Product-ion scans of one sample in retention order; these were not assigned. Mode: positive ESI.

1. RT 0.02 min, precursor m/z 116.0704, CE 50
70.0650 [100]
116.0706 [20]

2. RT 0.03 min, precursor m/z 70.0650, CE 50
43.0541 [1]
70.0650 [100]

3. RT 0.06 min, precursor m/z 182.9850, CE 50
72.0808 [100]
84.0446 [61]
97.9690 [50]
113.9637 [59]

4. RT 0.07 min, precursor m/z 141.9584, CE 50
70.0650 [100]
96.0809 [34]
114.0914 [12]
138.8628 [8]

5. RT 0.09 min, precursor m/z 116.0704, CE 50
70.0651 [100]
116.0705 [22]

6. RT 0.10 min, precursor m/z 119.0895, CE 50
56.2031 [49]
64.4255 [47]
64.5874 [48]
73.0843 [100]
110.4664 [41]

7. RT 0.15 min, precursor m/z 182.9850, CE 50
49.3486 [57]
67.6345 [58]
70.0651 [91]
70.7091 [50]
72.0805 [64]
84.0442 [100]
92.6725 [59]
94.4914 [48]
117.2613 [49]
169.2267 [49]
181.4272 [50]

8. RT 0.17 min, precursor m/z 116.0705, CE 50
70.0650 [100]
116.0705 [21]

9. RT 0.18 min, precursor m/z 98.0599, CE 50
70.0650 [100]
98.0603 [43]

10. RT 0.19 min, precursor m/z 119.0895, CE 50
48.9938 [67]
51.1930 [73]
57.1943 [57]
73.0839 [100]
103.0532 [64]

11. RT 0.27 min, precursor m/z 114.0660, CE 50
41.0383 [28]
44.0494 [100]
68.0494 [72]
114.0664 [92]

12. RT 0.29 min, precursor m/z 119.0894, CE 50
46.6488 [55]
47.6857 [48]
65.3655 [49]
71.9858 [46]
73.0841 [100]
90.1760 [50]

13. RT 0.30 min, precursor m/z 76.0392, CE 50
59.0674 [91]
76.0391 [100]

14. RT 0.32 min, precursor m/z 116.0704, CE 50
70.0650 [100]
116.0706 [21]

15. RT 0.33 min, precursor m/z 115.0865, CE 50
43.6243 [4]
59.4100 [5]
70.0650 [100]
72.3767 [3]
105.4953 [4]
115.0866 [9]

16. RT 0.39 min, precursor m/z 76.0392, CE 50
45.1951 [34]
76.0395 [100]

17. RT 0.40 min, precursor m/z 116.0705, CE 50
70.0651 [100]
116.0706 [20]

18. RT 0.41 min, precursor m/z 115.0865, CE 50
55.1239 [4]
57.2151 [4]
63.0350 [4]
70.0651 [100]
115.0863 [8]

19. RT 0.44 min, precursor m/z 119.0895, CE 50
60.0246 [65]
72.0805 [59]
73.0842 [100]
102.9701 [61]
103.0550 [67]

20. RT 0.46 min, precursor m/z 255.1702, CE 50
68.9590 [58]
73.9649 [55]
86.0965 [100]
171.1479 [63]
255.1722 [69]

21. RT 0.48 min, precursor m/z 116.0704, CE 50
70.0650 [100]
116.0705 [23]

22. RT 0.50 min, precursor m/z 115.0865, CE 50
56.8253 [4]
70.0650 [100]
115.0865 [8]

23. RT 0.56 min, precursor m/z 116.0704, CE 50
70.0650 [100]
116.0705 [21]

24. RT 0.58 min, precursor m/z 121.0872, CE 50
56.0495 [19]
57.0527 [20]
74.0786 [61]
93.0699 [17]
103.0536 [29]
104.0578 [54]
121.0840 [100]

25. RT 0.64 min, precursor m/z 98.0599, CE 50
70.0651 [100]
98.0603 [43]

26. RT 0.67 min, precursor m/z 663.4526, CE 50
91.0543 [6]
147.1168 [4]
153.0699 [4]
233.0367 [4]
251.0465 [14]
327.0780 [66]
383.1407 [32]
439.2032 [44]
495.2657 [100]
551.3282 [19]

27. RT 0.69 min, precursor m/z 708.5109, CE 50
102.0785 [4]
124.0463 [4]
147.1177 [6]
251.0477 [18]
297.9483 [5]
327.0778 [85]
383.1400 [57]
439.2035 [49]
495.2658 [100]
551.3290 [70]
607.3909 [13]

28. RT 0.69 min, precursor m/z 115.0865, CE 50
41.4133 [4]
43.9558 [4]
70.0651 [100]
115.0864 [7]

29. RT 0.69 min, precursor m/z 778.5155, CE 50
116.0706 [100]
149.0451 [5]
213.8781 [4]
285.0119 [7]
327.0772 [8]
359.0313 [4]
383.1413 [7]
439.2041 [5]
495.2653 [12]
551.3262 [7]

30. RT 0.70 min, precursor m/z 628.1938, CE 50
73.0467 [100]
89.0596 [20]
91.0577 [19]
225.0421 [51]
266.9993 [11]
268.9784 [13]
281.0520 [22]
285.0099 [35]
299.0636 [29]
355.0712 [43]

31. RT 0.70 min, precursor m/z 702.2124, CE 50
74.0266 [21]
91.0570 [28]
148.1484 [22]
149.0455 [28]
209.0119 [26]
225.0429 [95]
266.9989 [43]
268.9792 [45]
281.0504 [69]
283.0312 [26]
285.0099 [100]
286.1967 [22]
299.0619 [95]
341.0172 [28]
355.0720 [90]
359.0288 [65]
448.4656 [26]
497.0715 [23]

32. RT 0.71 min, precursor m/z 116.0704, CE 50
70.0650 [100]
116.0705 [22]

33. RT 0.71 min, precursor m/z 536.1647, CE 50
73.0469 [100]
74.0461 [9]
91.0573 [25]
114.0733 [14]
149.0446 [66]
150.0457 [19]
167.0551 [13]
221.0843 [9]
225.0442 [10]
266.0193 [12]
281.0508 [20]
282.0532 [19]
282.2784 [39]
283.0304 [12]
299.0634 [41]
300.0634 [46]
344.9752 [11]
345.9766 [17]

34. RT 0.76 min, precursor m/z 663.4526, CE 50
91.0541 [5]
147.1167 [5]
153.0700 [3]
233.0359 [4]
251.0467 [12]
327.0779 [64]
383.1407 [34]
439.2032 [46]
495.2656 [100]
551.3283 [21]

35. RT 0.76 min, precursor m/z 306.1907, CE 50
56.7522 [19]
73.7324 [17]
91.0542 [45]
228.4006 [77]
228.4327 [100]

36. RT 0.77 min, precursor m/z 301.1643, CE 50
81.2184 [8]
85.0073 [7]
131.9670 [7]
140.0582 [7]
204.3356 [7]
228.4227 [100]
271.4865 [8]

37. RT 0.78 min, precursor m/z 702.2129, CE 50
91.0573 [32]
135.8352 [25]
149.0451 [36]
206.8046 [26]
225.0427 [93]
265.0212 [29]
268.9786 [32]
281.0516 [35]
283.0312 [28]
285.0096 [100]
299.0614 [68]
355.0694 [67]
359.0293 [36]

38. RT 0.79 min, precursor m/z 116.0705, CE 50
70.0650 [100]
116.0705 [21]

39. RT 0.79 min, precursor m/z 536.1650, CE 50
73.0467 [100]
91.0573 [21]
114.0733 [7]
149.0449 [66]
167.0553 [21]
221.0847 [6]
225.0425 [16]
239.0968 [5]
248.9885 [5]
265.0208 [10]
266.9999 [17]
281.0511 [41]
283.0312 [19]
299.0617 [84]
326.9658 [12]
344.9758 [33]
359.0280 [8]
415.0391 [12]

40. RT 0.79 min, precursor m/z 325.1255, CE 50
131.9198 [45]
147.1164 [48]
158.0755 [53]
169.1370 [57]
325.1247 [100]

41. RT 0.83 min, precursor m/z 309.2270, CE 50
55.0542 [34]
59.0492 [100]
59.9007 [30]
67.0542 [46]
70.0650 [46]
79.0540 [39]
84.0683 [66]
93.0699 [32]
97.0760 [95]
118.9596 [29]
150.0917 [50]

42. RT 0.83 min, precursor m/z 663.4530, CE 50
70.0651 [4]
91.0540 [5]
147.1168 [5]
153.0702 [3]
233.0355 [4]
251.0463 [13]
327.0780 [65]
383.1409 [33]
439.2033 [47]
495.2657 [100]
551.3296 [23]

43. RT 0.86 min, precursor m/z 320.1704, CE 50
52.7046 [9]
57.1682 [7]
80.6404 [9]
81.5892 [8]
106.6614 [7]
120.8858 [9]
228.4174 [100]
296.0124 [9]

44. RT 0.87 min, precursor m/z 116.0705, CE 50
70.0651 [100]
116.0706 [21]

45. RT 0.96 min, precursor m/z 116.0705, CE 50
70.0650 [100]
116.0705 [20]

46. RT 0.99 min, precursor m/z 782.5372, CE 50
86.0964 [92]
94.9975 [9]
183.1491 [100]
211.1437 [60]
227.2018 [7]
229.1555 [72]
231.1710 [9]
245.1838 [8]
342.2401 [11]

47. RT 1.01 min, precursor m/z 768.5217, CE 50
86.0963 [89]
143.1800 [15]
169.1321 [29]
183.1492 [100]
211.1441 [52]
215.1390 [44]
229.1548 [64]
261.9950 [15]
472.1034 [14]
697.0919 [13]

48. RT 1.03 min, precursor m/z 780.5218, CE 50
86.0965 [86]
117.1308 [75]
211.1430 [85]
326.2059 [100]

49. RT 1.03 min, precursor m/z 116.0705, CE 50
70.0650 [100]
116.0706 [20]

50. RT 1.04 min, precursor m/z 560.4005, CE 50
70.0393 [32]
70.0651 [69]
72.0807 [100]
83.0219 [32]
86.0966 [41]
171.1495 [38]
442.2500 [34]

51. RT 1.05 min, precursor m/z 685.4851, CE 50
86.0964 [94]
122.9557 [13]
183.1487 [100]
211.1446 [35]
226.2545 [15]
326.8591 [15]
342.2424 [15]
623.3740 [15]

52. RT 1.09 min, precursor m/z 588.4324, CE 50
70.0651 [100]
80.8843 [41]
86.0965 [85]
201.7794 [33]
311.9363 [33]

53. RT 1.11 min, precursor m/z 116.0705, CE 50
70.0650 [100]
116.0705 [20]

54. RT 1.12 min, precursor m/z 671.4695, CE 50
72.0809 [34]
81.8836 [26]
86.0964 [100]
169.1344 [98]
183.1490 [75]
197.1279 [52]
328.2255 [28]
430.9456 [31]

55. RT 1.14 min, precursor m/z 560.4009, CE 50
70.0648 [62]
72.0809 [100]
141.8784 [51]
221.8163 [51]
381.9850 [60]
481.3625 [51]

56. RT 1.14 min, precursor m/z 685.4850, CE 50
86.0966 [100]
183.1494 [92]
211.1440 [49]
503.8312 [33]
606.8462 [27]

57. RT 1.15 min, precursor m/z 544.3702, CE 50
70.0651 [100]
86.0968 [40]
88.9182 [28]
141.9740 [28]
229.1547 [37]
399.9260 [28]
445.1094 [33]
457.3866 [32]

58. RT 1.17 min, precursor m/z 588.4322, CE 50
72.6147 [8]
86.0964 [17]
101.2663 [8]
109.2477 [11]
117.2285 [9]
121.8776 [9]
175.2452 [9]
228.4175 [100]
228.6843 [8]

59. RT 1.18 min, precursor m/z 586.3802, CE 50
63.6069 [18]
73.1341 [16]
86.0963 [100]
228.4240 [78]

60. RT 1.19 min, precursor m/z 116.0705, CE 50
70.0650 [100]
116.0705 [22]

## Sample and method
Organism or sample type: Escherichia coli
Instrument: Thermo Orbitrap Exploris 240
This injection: material: culture supernatant; treatment: untreated growth control; time: 2 h; strain: clinical isolate
Title: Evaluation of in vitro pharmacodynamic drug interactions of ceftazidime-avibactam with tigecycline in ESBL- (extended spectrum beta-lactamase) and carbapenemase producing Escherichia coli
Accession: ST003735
